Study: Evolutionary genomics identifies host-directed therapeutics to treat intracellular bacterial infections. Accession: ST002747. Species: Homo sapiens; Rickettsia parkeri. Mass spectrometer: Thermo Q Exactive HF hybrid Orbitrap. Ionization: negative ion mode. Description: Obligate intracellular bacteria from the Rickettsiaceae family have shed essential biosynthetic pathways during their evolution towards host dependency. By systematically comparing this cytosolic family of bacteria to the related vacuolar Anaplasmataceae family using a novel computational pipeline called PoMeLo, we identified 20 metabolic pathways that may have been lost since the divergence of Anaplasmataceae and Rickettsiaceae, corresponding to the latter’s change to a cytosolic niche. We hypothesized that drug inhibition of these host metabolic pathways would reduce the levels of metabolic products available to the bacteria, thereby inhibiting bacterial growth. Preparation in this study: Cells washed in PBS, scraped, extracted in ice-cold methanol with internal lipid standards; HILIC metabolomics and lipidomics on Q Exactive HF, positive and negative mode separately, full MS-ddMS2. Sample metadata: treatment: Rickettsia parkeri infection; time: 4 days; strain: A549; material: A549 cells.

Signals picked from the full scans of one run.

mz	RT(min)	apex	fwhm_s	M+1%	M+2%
1476.0782	6.23	3.6e5	5	100	61
806.5323	6.23	3.1e5	6	-	-
724.8852	6.23	2.7e5	4	-	-
803.5651	6.23	1.8e5	9	-	-
1450.0627	6.24	6.7e5	4	103	49
566.5158	6.24	5.7e5	4	-	-
1510.1777	6.24	2.2e5	4	139	-
859.6262	6.25	7.6e5	8	-	-
1520.1381	6.25	5.2e5	6	-	-
731.5798	6.25	3.8e5	7	-	-
800.5602	6.25	2.9e5	5	-	-
1591.2049	6.25	1.8e5	4	-	-
1488.1323	6.26	5.5e5	11	93	56
567.5188	6.26	2.2e5	5	-	-
730.5761	6.27	8.4e5	6	-	-
1496.1407	6.27	6.5e5	7	110	-
860.6304	6.27	2.2e5	7	-	-
577.4146	6.27	2.0e5	8	-	-
1492.9269	6.27	1.9e5	2	98	-
591.4633	6.28	1.5e6	4	45	12
858.6229	6.28	1.4e6	10	-	-
1550.2100	6.28	1.4e6	4	89	47
1536.1973	6.28	8.8e5	4	92	45
883.6269	6.28	4.3e5	6	-	-
552.5000	6.28	4.3e5	4	-	-
1590.2007	6.28	2.3e5	7	-	-
794.3725	6.28	2.0e5	4	-	-
1129.2554	6.28	1.8e5	3	112	-
588.4637	6.28	4.4e5	5	58	-
1136.2629	6.28	3.5e5	4	84	-
762.9627	6.28	2.7e5	5	-	-
906.6353	6.29	3.2e5	4	-	-
802.5611	6.30	2.9e5	8	-	-
782.3732	6.30	2.9e5	4	33	-
1466.9094	6.31	1.6e6	5	84	46
610.5419	6.31	8.3e5	4	42	-
897.6436	6.31	5.8e5	7	-	-
1576.2226	6.31	5.6e5	4	81	45
596.5248	6.31	5.5e5	5	50	-
1135.7618	6.31	3.2e5	4	92	-
